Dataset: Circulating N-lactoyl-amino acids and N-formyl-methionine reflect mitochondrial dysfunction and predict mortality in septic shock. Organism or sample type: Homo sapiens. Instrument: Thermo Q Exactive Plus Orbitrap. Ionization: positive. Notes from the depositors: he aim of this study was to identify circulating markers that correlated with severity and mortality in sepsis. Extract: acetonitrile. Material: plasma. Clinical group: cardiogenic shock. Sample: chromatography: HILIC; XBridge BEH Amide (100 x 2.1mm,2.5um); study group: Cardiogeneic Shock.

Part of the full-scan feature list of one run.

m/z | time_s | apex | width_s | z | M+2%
174.088 | 485 | 1.0e5 | 12 | - | -
114.103 | 485 | 8.7e4 | 19 | - | -
131.094 | 485 | 5.8e4 | 9 | - | -
351.172 | 485 | 5.0e4 | 9 | - | -
135.101 | 485 | 4.4e4 | 49 | - | -
218.150 | 485 | 3.3e4 | 6 | - | -
564.084 | 485 | 3.3e4 | 10 | - | -
363.246 | 485 | 3.2e4 | 11 | - | -
246.181 | 486 | 4.0e5 | 9 | 1 | -
175.129 | 486 | 3.5e5 | 17 | - | -
175.044 | 486 | 1.2e5 | 7 | - | -
387.169 | 486 | 6.3e4 | 7 | - | -
131.129 | 486 | 5.9e4 | 16 | - | -
125.082 | 486 | 3.5e4 | 14 | - | -
92.037 | 486 | 3.5e4 | 46 | - | -
117.068 | 486 | 3.2e4 | 28 | - | -
70.065 | 488 | 6.7e5 | 10 | - | -
99.092 | 488 | 4.6e5 | 4 | 1 | -
85.076 | 488 | 2.1e5 | 16 | - | -
146.092 | 488 | 1.4e5 | 11 | - | -
147.106 | 488 | 9.3e4 | 7 | - | -
115.123 | 488 | 6.7e4 | 79 | - | -
128.082 | 488 | 6.6e4 | 16 | - | -
116.066 | 488 | 5.9e4 | 15 | - | -
87.079 | 488 | 5.8e4 | 11 | - | -
154.061 | 488 | 5.0e4 | 49 | - | -
361.122 | 488 | 3.1e4 | 15 | - | -
131.090 | 489 | 8.1e5 | 6 | 1 | 5
100.076 | 489 | 3.7e5 | 15 | 1 | -
191.139 | 489 | 3.6e5 | 14 | 1 | -
98.096 | 489 | 3.1e5 | 10 | - | -
252.134 | 489 | 2.8e5 | 9 | 1 | -
117.102 | 489 | 1.4e5 | 19 | - | -
365.188 | 489 | 1.1e5 | 9 | - | -
73.063 | 489 | 8.8e4 | 14 | - | -
112.076 | 489 | 7.6e4 | 20 | - | -
132.077 | 489 | 7.5e4 | 6 | - | -
159.610 | 489 | 7.1e4 | 6 | - | -
142.086 | 489 | 6.6e4 | 15 | - | -
159.095 | 489 | 6.1e4 | 19 | - | -
143.118 | 489 | 5.2e4 | 25 | - | -
275.038 | 489 | 4.8e4 | 31 | - | -
463.161 | 489 | 4.8e4 | 20 | - | -
499.132 | 489 | 4.4e4 | 16 | - | -
439.203 | 489 | 4.1e4 | 11 | - | -
167.082 | 489 | 3.8e4 | 15 | - | -
143.093 | 489 | 3.5e4 | 14 | - | -
150.086 | 489 | 3.2e4 | 20 | - | -
199.169 | 489 | 3.2e4 | 15 | - | -
343.206 | 489 | 3.1e4 | 7 | - | -
128.071 | 490 | 7.2e5 | 17 | 1 | 8
88.076 | 490 | 6.4e5 | 26 | - | -
117.074 | 490 | 5.0e5 | 35 | 1 | -
80.049 | 490 | 4.0e5 | 16 | - | -
359.164 | 490 | 3.3e5 | 12 | 1 | -
74.096 | 490 | 2.7e5 | 89 | - | -
207.050 | 490 | 2.3e5 | 15 | - | -
147.106 | 490 | 1.8e5 | 4 | - | -
147.119 | 490 | 1.7e5 | 14 | - | -
85.065 | 490 | 1.6e5 | 15 | - | -
183.110 | 490 | 1.5e5 | 10 | - | -
114.055 | 490 | 1.5e5 | 50 | - | -
113.107 | 490 | 1.5e5 | 12 | - | -
345.148 | 490 | 1.1e5 | 14 | - | -
101.107 | 490 | 9.5e4 | 14 | - | -
477.150 | 490 | 7.4e4 | 16 | - | -
485.144 | 490 | 6.2e4 | 17 | - | -
399.156 | 490 | 5.0e4 | 15 | - | -
103.087 | 490 | 3.4e4 | 34 | - | -
138.055 | 490 | 3.2e4 | 41 | - | -
147.091 | 490 | 3.1e4 | 5 | - | -
114.066 | 491 | 2.9e5 | 140 | 1 | 23
98.060 | 491 | 1.1e5 | 84 | - | -
527.251 | 491 | 8.5e4 | 10 | - | -
162.125 | 491 | 7.5e4 | 9 | - | -
82.065 | 491 | 6.9e4 | 14 | - | -
205.092 | 491 | 5.9e4 | 11 | - | -
527.132 | 491 | 3.3e4 | 24 | - | -
457.140 | 491 | 3.1e4 | 14 | - | -
129.102 | 492 | 6.5e5 | 15 | 1 | -
134.100 | 492 | 4.7e5 | 34 | - | -
311.035 | 492 | 1.6e5 | 21 | - | -
231.069 | 492 | 1.0e5 | 21 | - | -
74.023 | 492 | 1.0e5 | 19 | - | -
375.138 | 492 | 8.2e4 | 11 | - | -
175.100 | 492 | 7.3e4 | 17 | - | -
134.094 | 492 | 6.7e4 | 26 | - | -
315.200 | 492 | 5.8e4 | 9 | - | -
190.156 | 492 | 5.2e4 | 11 | - | -
214.130 | 492 | 4.8e4 | 14 | - | -
122.096 | 492 | 4.3e4 | 191 | - | -
507.126 | 492 | 4.1e4 | 17 | - | -
521.113 | 492 | 3.4e4 | 16 | - | -
155.079 | 494 | 2.1e5 | 34 | - | -
185.069 | 494 | 1.8e5 | 16 | - | -
148.110 | 494 | 1.7e5 | 15 | - | -
145.108 | 494 | 1.1e5 | 8 | - | -
514.096 | 494 | 9.0e4 | 32 | - | -
536.078 | 494 | 7.0e4 | 19 | - | -
133.092 | 494 | 5.8e4 | 14 | - | -
293.218 | 494 | 5.6e4 | 11 | - | -
479.122 | 494 | 5.2e4 | 15 | - | -
337.182 | 494 | 5.0e4 | 14 | - | -
71.068 | 494 | 4.6e4 | 24 | - | -
144.138 | 494 | 3.6e4 | 14 | - | -
260.197 | 495 | 2.7e5 | 9 | 1 | -
289.053 | 495 | 1.9e5 | 17 | - | -
179.128 | 495 | 1.8e5 | 10 | - | -
357.249 | 495 | 1.7e5 | 9 | 1 | -
492.114 | 495 | 7.7e4 | 32 | 1 | -
116.075 | 495 | 6.0e4 | 20 | - | -
247.043 | 495 | 3.9e4 | 17 | - | -
147.123 | 495 | 3.8e4 | 15 | - | -
367.031 | 495 | 3.6e4 | 16 | - | -
141.139 | 495 | 3.4e4 | 29 | - | -
558.060 | 495 | 3.2e4 | 23 | - | -
144.102 | 496 | 1.5e5 | 16 | - | -
273.080 | 496 | 1.1e5 | 25 | - | -
255.145 | 496 | 8.0e4 | 8 | - | -
132.077 | 496 | 5.5e4 | 15 | - | -
279.203 | 496 | 3.4e4 | 12 | - | -
171.053 | 497 | 6.3e4 | 23 | - | -
133.092 | 499 | 4.2e4 | 21 | - | -
126.091 | 499 | 3.2e4 | 33 | - | -
297.041 | 500 | 6.2e4 | 26 | - | -
209.128 | 500 | 5.5e4 | 11 | - | -
116.067 | 500 | 5.0e4 | 36 | - | -
116.075 | 500 | 5.0e4 | 33 | - | -
175.092 | 500 | 4.5e4 | 12 | - | -
163.108 | 500 | 3.2e4 | 40 | - | -
128.953 | 506 | 8.2e5 | 9 | - | -
128.953 | 512 | 8.7e5 | 5 | 1 | -
142.948 | 512 | 4.8e5 | 12 | - | -
164.921 | 512 | 4.1e4 | 201 | - | -
132.077 | 512 | 4.1e4 | 9 | - | -
130.123 | 513 | 5.7e4 | 12 | - | -
202.886 | 513 | 3.2e4 | 39 | - | -
164.930 | 514 | 3.6e5 | 245 | - | -
309.165 | 514 | 4.8e4 | 56 | - | -
176.141 | 514 | 4.4e4 | 10 | - | -
144.927 | 516 | 2.8e5 | 208 | - | -
186.912 | 516 | 7.4e4 | 208 | - | -
168.946 | 516 | 5.9e4 | 186 | - | -
160.901 | 516 | 3.8e4 | 184 | - | -
197.126 | 516 | 3.5e4 | 10 | - | -
132.077 | 522 | 4.0e4 | 13 | - | -
142.939 | 523 | 3.9e4 | 205 | - | -
180.904 | 525 | 1.0e5 | 219 | - | -
234.918 | 525 | 4.5e4 | 49 | - | -
114.091 | 526 | 5.1e5 | 236 | - | -
158.922 | 526 | 6.8e4 | 295 | - | -
99.067 | 526 | 6.7e4 | 284 | - | -
298.187 | 527 | 1.9e5 | 14 | 1 | -
128.953 | 531 | 7.4e5 | 30 | - | -
75.055 | 539 | 3.9e5 | 345 | - | -
487.950 | 539 | 1.0e5 | 76 | - | -
367.991 | 540 | 7.2e5 | 70 | 1 | -
130.050 | 540 | 4.5e5 | 115 | - | -
389.973 | 540 | 3.7e5 | 72 | 1 | -
331.054 | 540 | 1.7e5 | 82 | - | -
344.014 | 540 | 1.4e5 | 59 | - | -
465.968 | 540 | 1.2e5 | 73 | - | -
302.019 | 540 | 1.2e5 | 57 | 1 | -
383.965 | 540 | 1.0e5 | 56 | - | -
509.932 | 540 | 5.3e4 | 69 | - | -
132.077 | 540 | 3.7e4 | 86 | - | -
712.993 | 542 | 5.1e4 | 43 | 1 | -
365.996 | 542 | 5.1e4 | 57 | - | -
315.061 | 542 | 3.5e4 | 71 | - | -
471.976 | 544 | 7.0e4 | 63 | - | -
734.975 | 544 | 4.1e4 | 44 | 1 | -
405.947 | 546 | 9.3e4 | 70 | - | -
159.149 | 546 | 8.7e4 | 31 | - | -
315.099 | 547 | 4.1e4 | 77 | - | -
142.061 | 547 | 3.8e4 | 447 | - | -
443.986 | 548 | 8.8e4 | 69 | 1 | -
317.084 | 549 | 1.0e5 | 111 | 1 | -
324.001 | 551 | 7.0e4 | 59 | - | -
346.018 | 556 | 4.1e4 | 68 | - | -
445.968 | 556 | 3.5e4 | 69 | - | -
363.036 | 557 | 4.5e4 | 63 | - | -
154.061 | 565 | 3.2e4 | 8 | - | -
147.113 | 581 | 7.2e5 | 54 | - | -
119.082 | 581 | 3.4e4 | 287 | - | -
128.953 | 587 | 7.5e5 | 37 | - | -
154.061 | 591 | 3.5e4 | 43 | - | -
142.948 | 608 | 6.1e5 | 130 | - | -
276.196 | 608 | 5.8e4 | 221 | - | -
128.953 | 610 | 7.8e5 | 21 | - | -
339.038 | 612 | 1.2e5 | 191 | - | -
361.020 | 612 | 6.2e4 | 177 | - | -
257.074 | 612 | 6.0e4 | 155 | - | -
124.938 | 619 | 3.5e4 | 248 | - | -
168.096 | 622 | 6.3e4 | 502 | - | -
242.907 | 624 | 7.0e4 | 213 | - | -
114.066 | 631 | 1.9e5 | 12 | - | -
128.953 | 639 | 7.8e5 | 49 | - | -
154.061 | 643 | 3.6e4 | 33 | - | -
236.899 | 645 | 4.6e4 | 202 | - | -
114.066 | 648 | 1.9e5 | 13 | - | -
